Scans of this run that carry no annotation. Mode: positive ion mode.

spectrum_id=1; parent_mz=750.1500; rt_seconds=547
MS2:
164.9235 <15>
172.1134 <17>
173.1202 <17>
216.9240 <15>
219.1811 <19>
226.9492 <16>
230.0830 <20>
236.0382 <19>
240.9653 <14>
242.9621 <15>
257.9182 <15>
259.0029 <16>
290.9772 <20>
298.9070 <14>
309.1370 <16>
335.0612 <15>
362.9109 <15>
371.1583 <15>
441.1502 <17>
453.3860 <17>
474.9226 <14>
679.3293 <15>
688.7145 <18>
693.3350 <18>
695.3823 <20>
702.5356 <15>
709.3802 <100>
709.4845 <15>
710.3832 <83>
710.4709 <14>
711.3735 <75>
712.3765 <19>
714.3914 <14>
723.4580 <15>
746.3943 <15>
746.5188 <15>

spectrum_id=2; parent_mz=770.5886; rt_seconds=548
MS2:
153.1414 <7>
156.9754 <5>
158.9642 <45>
164.9847 <7>
166.9308 <6>
199.9820 <5>
215.0576 <7>
216.9238 <5>
225.9416 <6>
226.8669 <5>
226.9511 <100>
229.7509 <5>
230.9380 <7>
233.0752 <6>
265.9740 <5>
294.9353 <16>
295.0961 <6>
295.9480 <6>
295.9822 <5>
357.8139 <6>
362.9283 <46>
370.2537 <5>
420.1308 <5>
430.9049 <12>
430.9414 <5>
430.9547 <5>
477.0499 <6>
478.3419 <6>
481.2541 <7>
488.8636 <5>
538.4032 <5>
565.1215 <10>
568.8679 <5>
671.2657 <5>
737.9186 <5>
768.4874 <5>

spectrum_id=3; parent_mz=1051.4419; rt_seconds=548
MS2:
158.9600 <5>
162.0149 <2>
216.9267 <3>
224.8121 <3>
225.0479 <4>
226.9498 <6>
231.7917 <3>
294.9354 <4>
373.1853 <3>
389.1194 <2>
390.1959 <3>
423.6813 <3>
429.7248 <3>
430.9151 <4>
433.1561 <3>
437.8619 <3>
446.8938 <3>
490.8899 <3>
529.5546 <3>
536.0643 <2>
536.6082 <2>
536.9172 <3>
537.2979 <3>
537.3918 <100>
538.3947 <42>
539.3981 <13>
540.3973 <9>
540.8582 <2>
541.5435 <2>
576.8851 <3>
634.8775 <3>
643.8353 <3>
732.8506 <3>
922.8261 <3>
1006.9158 <3>
1010.3480 <3>

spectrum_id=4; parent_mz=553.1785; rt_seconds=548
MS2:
128.9545 <14>
142.9383 <24>
158.9603 <16>
197.9803 <18>
216.9121 <22>
227.9564 <15>
241.1165 <12>
250.0079 <16>
271.8914 <16>
284.2098 <10>
284.2803 <23>
298.3447 <22>
299.3611 <25>
300.3597 <15>
324.7006 <12>
359.1290 <16>
360.1103 <14>
366.2244 <10>
369.2165 <12>
417.2251 <24>
419.2195 <15>
439.3500 <13>
497.2293 <18>
506.3151 <27>
510.1649 <20>
531.7001 <23>
549.1938 <13>
550.3325 <26>
550.3839 <17>
550.6271 <100>
550.6827 <11>
551.3436 <19>
551.4017 <27>
551.5144 <20>
551.6354 <54>

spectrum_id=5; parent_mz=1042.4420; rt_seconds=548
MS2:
158.9636 <18>
174.1350 <13>
226.9526 <100>
227.9554 <18>
242.9247 <16>
258.9002 <11>
270.9208 <11>
294.9451 <20>
311.9219 <11>
351.1402 <12>
362.9268 <46>
363.9388 <11>
372.7087 <11>
378.8896 <10>
389.8539 <10>
406.8948 <11>
417.1479 <11>
420.8864 <12>
430.9142 <35>
435.1591 <10>
487.2148 <11>
498.2905 <10>
498.9049 <24>
503.1538 <10>
525.4131 <11>
531.4707 <13>
538.4032 <10>
538.9067 <10>
561.1614 <11>
566.8849 <21>
592.8527 <13>
634.8775 <11>
636.8817 <12>
702.8738 <12>
774.6145 <10>
1040.2168 <13>

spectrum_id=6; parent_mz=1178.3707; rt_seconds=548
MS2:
135.0041 <27>
158.9625 <27>
174.9343 <18>
226.9507 <100>
227.9414 <20>
235.2345 <18>
242.9193 <23>
252.8701 <24>
273.1136 <20>
354.8871 <27>
362.8727 <19>
362.9248 <36>
364.9269 <41>
391.8213 <19>
408.0157 <20>
430.9141 <40>
456.8460 <26>
468.8694 <18>
481.1929 <23>
498.9024 <46>
532.9354 <22>
537.3927 <52>
538.3991 <19>
540.3954 <20>
568.9037 <22>
570.8634 <20>
653.4001 <22>
728.7615 <22>
770.8577 <27>
813.4377 <18>
841.0917 <18>
879.2884 <19>
891.9932 <22>
949.7615 <21>
1022.6964 <19>
1055.7444 <33>

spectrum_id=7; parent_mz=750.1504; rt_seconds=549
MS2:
119.0540 <22>
166.0807 <21>
169.1340 <29>
216.9272 <23>
226.9538 <47>
233.1451 <25>
236.1726 <31>
252.8735 <24>
270.9831 <22>
311.1171 <26>
320.8531 <26>
329.2279 <29>
343.1380 <23>
362.9106 <25>
366.9217 <29>
371.1657 <25>
447.1311 <22>
451.8909 <24>
491.6795 <24>
524.8248 <23>
537.3876 <21>
678.3591 <25>
690.2191 <32>
692.3122 <24>
693.3443 <44>
693.3914 <22>
694.3533 <44>
696.3440 <22>
705.7039 <28>
709.3091 <22>
709.3689 <88>
710.3790 <52>
711.3738 <100>
711.4893 <21>
712.3893 <26>
714.3909 <28>

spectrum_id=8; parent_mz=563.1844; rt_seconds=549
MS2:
133.1742 <13>
158.9646 <71>
161.0435 <13>
162.9459 <10>
198.9504 <15>
216.9209 <15>
226.0852 <15>
226.9492 <100>
227.0768 <12>
227.1788 <12>
256.9377 <11>
265.9546 <13>
282.2771 <15>
298.9068 <17>
358.1378 <12>
371.1388 <12>
374.2241 <13>
389.2490 <12>
425.4693 <12>
445.3400 <15>
457.3098 <12>
484.2539 <17>
484.7446 <14>
487.3641 <17>
493.1370 <11>
510.5156 <12>
541.5527 <12>
542.6463 <15>
542.9524 <12>
547.1854 <11>
556.2969 <11>
559.6772 <25>
560.4685 <11>
560.5156 <12>
561.3441 <13>
561.3989 <22>

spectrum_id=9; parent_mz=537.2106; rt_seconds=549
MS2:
129.9862 <98>
142.0665 <59>
158.9692 <100>
188.9974 <46>
197.9749 <30>
204.8355 <42>
226.9481 <30>
232.9261 <40>
242.9342 <42>
268.1111 <46>
282.3075 <40>
294.6760 <30>
301.1375 <56>
314.8850 <43>
369.2034 <72>
371.1967 <65>
372.1690 <43>
409.0620 <52>
419.2566 <41>
465.2481 <35>
472.3368 <36>
476.3551 <48>
480.2203 <47>
490.5597 <32>
498.8198 <36>
504.8165 <47>
508.2656 <49>
530.9116 <67>
533.8736 <27>
535.3738 <38>
535.4291 <27>
535.5258 <42>

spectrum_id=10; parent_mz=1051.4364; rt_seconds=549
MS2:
430.9116 <2>
537.3936 <100>
538.3974 <29>
539.3928 <11>
540.3979 <4>

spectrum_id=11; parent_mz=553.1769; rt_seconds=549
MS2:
133.9840 <34>
158.9692 <23>
216.2240 <4>
227.1280 <22>
260.2055 <25>
265.9548 <19>
288.3352 <18>
294.9152 <19>
296.3316 <42>
297.8413 <25>
298.3485 <48>
311.2892 <29>
313.1639 <17>
356.3249 <21>
358.9182 <10>
366.8992 <34>
385.2584 <25>
403.3659 <36>
416.1976 <40>
421.2559 <25>
479.2394 <19>
506.2145 <9>
506.3738 <22>
508.7324 <7>
550.4825 <26>
550.6221 <100>
551.3046 <36>
551.3695 <32>
551.3760 <87>
551.6268 <37>

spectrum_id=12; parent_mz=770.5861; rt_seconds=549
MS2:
125.9483 <7>
158.9629 <53>
165.0590 <9>
166.9258 <7>
185.8910 <8>
216.9152 <8>
218.9190 <7>
226.8851 <7>
226.9514 <100>
227.9536 <7>
243.9373 <7>
294.9365 <7>
340.2099 <8>
354.8950 <7>
360.8929 <9>
362.9199 <9>
371.1429 <8>
413.2267 <7>
422.8750 <8>
429.2550 <7>
430.9173 <23>
434.9104 <7>
498.8776 <7>
538.3760 <7>
566.1422 <7>
568.1376 <9>
578.8856 <9>
634.8580 <9>
636.1224 <7>
664.7540 <7>
676.3396 <7>
701.4865 <7>
736.9033 <7>
766.9016 <7>
767.4198 <7>
767.5797 <7>

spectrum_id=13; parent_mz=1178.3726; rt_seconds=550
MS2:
130.9034 <21>
158.9658 <75>
177.9987 <21>
216.9240 <43>
226.9507 <100>
228.9554 <23>
242.9280 <27>
266.2243 <23>
294.9357 <27>
324.9520 <25>
329.2429 <24>
349.9444 <32>
362.9137 <47>
397.2336 <29>
422.3391 <24>
430.9164 <87>
439.1752 <21>
498.9075 <46>
500.8934 <21>
524.8436 <24>
537.3884 <79>
538.3997 <21>
539.4045 <28>
553.9059 <23>
566.8712 <26>
566.8983 <66>
634.8696 <31>
694.1050 <21>
702.8541 <22>
709.8240 <31>
731.1013 <21>
787.2907 <30>
856.3300 <21>
991.8979 <28>
1048.7727 <23>
1103.7720 <27>

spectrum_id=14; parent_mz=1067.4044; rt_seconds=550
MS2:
158.9634 <16>
226.9536 <17>
253.8781 <10>
255.2531 <12>
265.9654 <8>
287.9636 <12>
313.1656 <10>
313.1898 <8>
320.8609 <7>
375.1799 <9>
379.9483 <7>
410.8633 <9>
439.9430 <8>
483.0157 <8>
537.3956 <100>
538.3897 <33>
539.3868 <16>
540.4006 <12>
540.4792 <9>
550.6926 <10>
551.4122 <14>
552.4111 <13>
553.3616 <66>
553.7607 <9>
554.3621 <23>
555.3631 <10>
555.3695 <8>
572.8391 <11>
617.7838 <9>
669.1949 <8>
728.6602 <11>
942.9540 <10>
948.6281 <8>
956.6261 <9>
964.7938 <9>
1064.6625 <8>

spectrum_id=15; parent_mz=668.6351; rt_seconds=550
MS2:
102.0976 <33>
149.0123 <33>
151.0014 <32>
158.9645 <100>
169.8338 <30>
173.1543 <38>
226.8402 <40>
226.9516 <70>
227.9536 <28>
242.9342 <49>
283.2616 <77>
283.3049 <41>
284.2705 <27>
289.9088 <32>
294.9460 <36>
311.2954 <45>
312.2939 <50>
312.3473 <28>
329.2272 <31>
329.2475 <33>
330.2438 <27>
362.9285 <48>
392.3340 <39>
422.0814 <24>
490.3173 <31>
521.2658 <45>
537.1944 <24>
537.3963 <24>
538.3945 <29>
552.3472 <29>
633.1141 <30>
644.7149 <22>
664.6821 <29>
665.4610 <22>
666.8904 <41>
668.6390 <33>

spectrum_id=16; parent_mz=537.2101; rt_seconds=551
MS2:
97.0281 <55>
151.9669 <38>
158.9626 <84>
162.9515 <61>
163.1090 <37>
171.0736 <42>
172.0903 <41>
199.9770 <43>
200.8674 <37>
226.9485 <42>
230.9296 <36>
262.8808 <39>
287.1407 <36>
294.7312 <40>
311.0864 <46>
321.1108 <36>
337.8177 <42>
369.2126 <76>
370.2181 <100>
376.9677 <46>
390.4605 <59>
399.1924 <39>
404.3747 <44>
471.3588 <53>
520.1542 <39>
528.3111 <36>
531.7798 <42>
534.8179 <37>
535.4716 <63>

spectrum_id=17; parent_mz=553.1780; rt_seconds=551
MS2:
107.9717 <30>
119.0131 <27>
120.9884 <39>
140.9540 <23>
145.9623 <25>
158.9720 <24>
162.9362 <40>
200.1459 <36>
293.9323 <12>
296.3394 <22>
298.3539 <23>
299.3552 <22>
315.1471 <26>
316.1761 <26>
318.0758 <7>
508.4506 <4>
528.2882 <27>
528.9517 <34>
529.3409 <28>
546.1912 <12>
546.4377 <15>
547.8111 <13>
550.6310 <100>
551.1235 <19>
551.3454 <20>
551.3942 <26>
551.4413 <28>
551.6210 <72>

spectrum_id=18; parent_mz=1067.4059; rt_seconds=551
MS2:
150.8526 <19>
158.9670 <16>
226.9520 <38>
228.9558 <21>
262.7969 <16>
264.2217 <21>
306.8917 <17>
313.1756 <18>
316.1655 <17>
371.2243 <17>
378.8984 <37>
385.8453 <24>
396.9092 <16>
429.2765 <22>
446.8925 <18>
467.2389 <16>
500.9034 <17>
513.0160 <17>
537.3918 <84>
537.5369 <18>
538.3973 <62>
538.9591 <17>
539.3889 <23>
551.4022 <26>
553.2796 <18>
553.3737 <100>
554.3710 <32>
554.3887 <43>
554.8256 <16>
555.3635 <32>
556.0217 <20>
559.7213 <16>
566.8776 <15>
660.1757 <15>
664.4474 <16>
761.7749 <17>

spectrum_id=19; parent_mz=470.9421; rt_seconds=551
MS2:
172.1152 <100>
174.1119 <25>
181.9561 <11>
204.8159 <26>
255.9950 <39>
263.0293 <38>
268.0172 <47>
312.8687 <32>
337.1888 <20>
349.1711 <32>
407.1650 <44>
413.7415 <5>

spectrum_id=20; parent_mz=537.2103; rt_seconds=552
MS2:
108.9521 <87>
157.0780 <82>
158.9690 <82>
164.7935 <71>
177.1132 <75>
181.0524 <80>
182.8914 <66>
185.8886 <82>
200.9547 <80>
263.0356 <66>
284.8450 <82>
299.2999 <55>
299.3585 <66>
320.3297 <70>
322.1351 <64>
325.3365 <59>
336.8342 <89>
356.8517 <79>
369.2029 <100>
371.1513 <59>
372.1565 <59>
400.3184 <79>
402.4397 <57>
458.9426 <95>
471.3303 <54>
513.2727 <63>
533.3733 <59>
534.3344 <61>
535.3793 <64>
535.4391 <70>

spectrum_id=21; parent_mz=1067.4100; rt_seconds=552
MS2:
170.9772 <10>
211.0261 <9>
226.9505 <9>
252.1120 <9>
258.9041 <9>
263.2035 <7>
294.9259 <10>
313.0834 <7>
313.1825 <19>
315.1823 <10>
340.9010 <10>
362.9160 <8>
378.8784 <8>
389.9767 <9>
411.6510 <7>
430.8984 <7>
443.4238 <7>
444.8792 <8>
447.8858 <8>
475.2748 <8>
484.9561 <10>
485.8989 <8>
537.0153 <8>
537.3898 <38>
537.4720 <7>
538.3909 <18>
539.3332 <8>
540.3922 <8>
547.7689 <9>
551.4092 <16>
553.1716 <7>
553.3685 <100>
554.3772 <30>
555.2426 <9>
555.3727 <22>
556.3834 <9>

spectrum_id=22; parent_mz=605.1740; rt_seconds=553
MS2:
226.9531 <37>
234.9818 <32>
262.8549 <24>
310.2970 <34>
329.1096 <20>
369.2060 <24>
437.7214 <26>
441.2805 <21>
442.7409 <27>
491.2793 <29>
530.9858 <26>
531.0638 <12>
537.3937 <100>
538.4027 <84>
539.4081 <21>
570.1993 <25>
570.3181 <35>
571.3785 <11>
571.5355 <8>
581.3361 <41>
582.3203 <26>
595.2920 <6>
602.4859 <26>
603.4811 <31>
603.5416 <26>

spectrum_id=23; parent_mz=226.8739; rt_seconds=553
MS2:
98.9607 <100>
99.0142 <15>
114.9574 <33>
116.9699 <38>
140.9940 <48>
155.0613 <39>
159.0872 <56>
179.0625 <45>
183.0878 <43>
209.1018 <39>
210.1061 <47>
211.1068 <45>
212.1201 <38>

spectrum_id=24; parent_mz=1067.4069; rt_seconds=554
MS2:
154.1284 <17>
158.9646 <12>
165.0105 <14>
174.9240 <12>
226.9571 <12>
227.9477 <12>
247.0839 <11>
263.2066 <11>
264.9399 <11>
302.9189 <11>
306.8767 <11>
313.1786 <42>
314.1968 <10>
321.9489 <12>
362.9252 <12>
388.8569 <12>
392.4287 <11>
415.9095 <11>
430.9061 <11>
431.8983 <14>
439.3255 <10>
446.8918 <12>
464.8963 <10>
504.0120 <10>
507.7722 <11>
525.8564 <11>
537.3876 <49>
538.3973 <32>
538.9905 <11>
553.3692 <100>
554.3674 <45>
555.3705 <16>
557.4623 <10>
670.4108 <10>
882.8695 <10>
951.3581 <11>

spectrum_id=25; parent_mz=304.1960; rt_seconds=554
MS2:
162.9410 <32>
212.2344 <100>
271.0981 <8>
284.3276 <13>

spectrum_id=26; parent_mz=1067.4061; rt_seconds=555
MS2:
106.9482 <11>
158.9642 <8>
227.9537 <9>
263.1897 <8>
270.8459 <8>
278.7474 <10>
289.0049 <8>
296.7330 <8>
306.9041 <7>
312.6923 <8>
313.1829 <25>
315.1784 <10>
319.8953 <8>
324.8696 <10>
398.2340 <9>
467.4016 <10>
526.7377 <9>
537.3897 <31>
538.3829 <13>
538.4182 <24>
539.3804 <11>
539.4092 <14>
540.3869 <11>
550.7162 <11>
552.4066 <10>
552.5159 <8>
553.3702 <100>
553.4535 <9>
554.3785 <39>
554.4731 <10>
554.6700 <8>
694.7976 <8>
714.8121 <8>
790.7068 <10>
872.6274 <8>
1008.7621 <8>

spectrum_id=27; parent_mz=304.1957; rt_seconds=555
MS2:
124.0880 <22>
170.9744 <7>
185.1185 <29>
201.8754 <23>
204.9638 <35>
212.2332 <100>
222.8829 <27>
222.9690 <14>
271.2063 <24>
274.1576 <23>
286.1562 <22>
289.1707 <20>
304.1916 <36>

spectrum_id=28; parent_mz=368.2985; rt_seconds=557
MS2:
139.0487 <53>
145.9573 <95>
182.0847 <100>
277.9207 <73>

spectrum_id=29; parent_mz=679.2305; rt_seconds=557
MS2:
129.9942 <69>
158.9618 <90>
173.0738 <90>
181.0254 <100>
196.7671 <41>
226.9422 <61>
242.9220 <53>
266.9523 <18>
326.8061 <82>
346.7722 <39>
352.8434 <65>
358.1383 <78>
377.7752 <65>
389.2299 <82>
389.2614 <55>
414.7536 <65>
423.3174 <73>
439.1838 <49>
470.9971 <65>
496.3029 <43>
504.7452 <51>
526.1076 <73>
537.3700 <63>
538.3994 <76>
573.7258 <65>
593.9858 <65>
596.0346 <59>
626.8202 <84>
677.0338 <71>
677.4755 <65>

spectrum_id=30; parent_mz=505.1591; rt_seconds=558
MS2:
132.9906 <64>
180.9530 <55>
209.0125 <70>
232.0860 <91>
233.0815 <87>
242.9218 <48>
246.0681 <48>
253.8812 <77>
262.8545 <50>
288.9202 <30>
289.2687 <62>
323.0282 <71>
358.2096 <37>
395.8662 <9>
425.1414 <50>
439.0918 <25>
465.1923 <55>
503.3776 <100>

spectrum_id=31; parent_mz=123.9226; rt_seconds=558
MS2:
106.0664 <100>
109.6615 <4>
110.7584 <31>

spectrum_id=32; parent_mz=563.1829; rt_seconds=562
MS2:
107.9674 <24>
155.9573 <8>
162.9435 <78>
227.9536 <51>
253.0321 <62>
275.8011 <81>
292.8442 <62>
340.7131 <8>
341.9449 <100>
388.6802 <33>
389.2337 <46>
504.7756 <52>
560.8885 <21>
561.3741 <43>

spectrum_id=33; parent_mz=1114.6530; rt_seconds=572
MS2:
130.9671 <11>
148.9783 <11>
165.8142 <14>
174.9924 <10>
176.0260 <10>
177.0123 <4>
192.0202 <14>
193.8077 <8>
193.9878 <9>
194.0352 <100>
194.1292 <6>
195.0371 <10>
196.0321 <47>
197.0770 <5>
199.0545 <6>
204.0216 <11>
206.0364 <13>
221.9952 <5>
226.9571 <13>
480.0720 <7>
523.3081 <8>
526.4086 <9>
597.7458 <4>
646.7025 <7>
693.5493 <8>
747.6505 <12>
804.6920 <13>
807.3478 <12>
812.4171 <8>
864.7431 <8>
902.6359 <8>
955.9675 <9>
1023.3594 <5>
1061.7097 <8>

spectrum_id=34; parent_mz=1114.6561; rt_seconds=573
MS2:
97.9496 <12>
110.1456 <9>
123.0879 <16>
124.1212 <5>
125.9796 <11>
147.0171 <14>
148.9759 <13>
150.9794 <13>
158.9743 <14>
161.0766 <8>
165.0182 <11>
172.9867 <10>
174.0039 <15>
176.0276 <12>
177.9457 <13>
178.0280 <11>
180.9771 <7>
187.1877 <10>
192.0247 <9>
194.0345 <100>
195.0362 <44>
195.9304 <5>
196.0368 <47>
202.0082 <8>
204.0302 <13>
206.0222 <16>
285.8095 <5>
390.8493 <10>
534.0164 <8>
774.3662 <10>
881.1495 <13>
882.7099 <7>
926.5190 <5>
926.9553 <11>
1003.4906 <5>
1007.0307 <9>

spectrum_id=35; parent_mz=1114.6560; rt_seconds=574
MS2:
107.9694 <9>
122.9267 <13>
135.0019 <10>
148.9807 <13>
174.9213 <10>
174.9766 <12>
176.0248 <15>
178.0226 <10>
192.0109 <10>
193.9241 <11>
194.0327 <100>
195.0369 <25>
195.0954 <10>
196.0313 <44>
197.0407 <14>
204.0348 <19>
206.0250 <12>
219.0220 <14>
312.3333 <8>
527.7383 <7>
558.7318 <9>
588.7245 <9>
590.7449 <6>
704.0771 <8>
715.6262 <10>
790.0071 <8>
831.1478 <13>
867.6779 <6>
921.4429 <9>
922.0210 <10>
923.8067 <9>
941.7504 <9>
1028.1976 <16>
1048.8888 <8>
1092.0072 <12>
1112.0330 <7>

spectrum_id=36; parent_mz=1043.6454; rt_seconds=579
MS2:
122.9798 <51>
122.9979 <52>
124.9991 <49>
141.0083 <52>
151.0065 <100>
153.0039 <45>
216.9213 <13>
252.8677 <5>
315.6593 <5>
546.4931 <11>
552.5864 <46>
583.7136 <50>
690.5186 <8>
721.5972 <16>
753.5785 <35>
827.8928 <34>
832.5436 <41>
838.9763 <12>
848.8284 <5>
852.5726 <5>
855.1257 <52>
860.3776 <36>
863.9249 <28>
882.9767 <36>
938.2855 <47>
943.9515 <12>
983.6609 <15>

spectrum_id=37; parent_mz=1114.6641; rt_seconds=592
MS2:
97.1219 <16>
141.0836 <17>
157.9344 <12>
163.8847 <12>
176.2054 <17>
192.0133 <13>
193.0131 <15>
193.8851 <7>
194.0317 <100>
194.7951 <8>
195.9552 <12>
196.0311 <54>
204.0186 <10>
205.0262 <12>
211.9981 <9>
392.2666 <8>
460.3794 <12>
468.8220 <13>
529.3118 <15>
622.6853 <7>
651.7477 <18>
653.0643 <12>
674.6371 <16>
742.8250 <12>
744.6433 <10>
759.4891 <7>
823.6645 <10>
861.8885 <10>
872.9554 <12>
878.1497 <13>
909.4946 <8>
919.2201 <10>
951.0071 <10>
970.3522 <11>
1019.5292 <8>
1111.9655 <9>

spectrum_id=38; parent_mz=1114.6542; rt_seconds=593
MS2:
176.0259 <24>
178.0279 <15>
192.0163 <17>
194.0362 <100>
194.1846 <9>
195.0354 <38>
196.0321 <55>
197.0350 <19>
204.0357 <23>
211.9997 <17>
372.3708 <2>
590.6092 <6>
606.9875 <13>
649.6157 <17>
672.8397 <11>
691.1348 <12>
694.4612 <26>
752.6324 <13>
752.6761 <6>
774.5318 <18>
789.9844 <10>
814.6079 <12>
824.8021 <13>
856.5451 <18>
875.1625 <6>
880.0858 <25>
888.7629 <2>
901.8644 <17>
922.0045 <16>
925.4222 <14>
972.5177 <7>
978.1709 <2>
1007.0742 <14>
1031.8828 <10>
1091.5529 <11>

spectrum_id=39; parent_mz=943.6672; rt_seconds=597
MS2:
154.9919 <100>
184.0963 <88>
243.9528 <68>
380.1267 <30>
473.6917 <78>
574.6984 <52>
575.0228 <50>
603.9318 <60>
638.5341 <10>
675.6979 <46>
685.8813 <74>
698.9110 <42>
699.8005 <22>
750.1286 <40>
753.6595 <72>
776.6605 <50>
807.5343 <60>

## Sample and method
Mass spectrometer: maXis
Study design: A library of natural product phytochemical standards was analysed by LC-MS/MS to build spectral library entries. Each well holds a pooled mixture of compounds from one library plate row, with no biological comparison.
Preparation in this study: Compounds diluted from 10 mM DMSO stock into methanol to 10 µM; Kinetex C18 column, 7 min water-acetonitrile gradient with 0.1% formic acid, Bruker maXis qTOF, positive ESI, data-dependent MS/MS.
Method: Bruker maXis qTOF, C18, positive ESI, data-dependent MS/MS
Material: HETISINE
Run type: standard
Extract: methanol
Study: Pretwick Phytochemical Library (NIH)
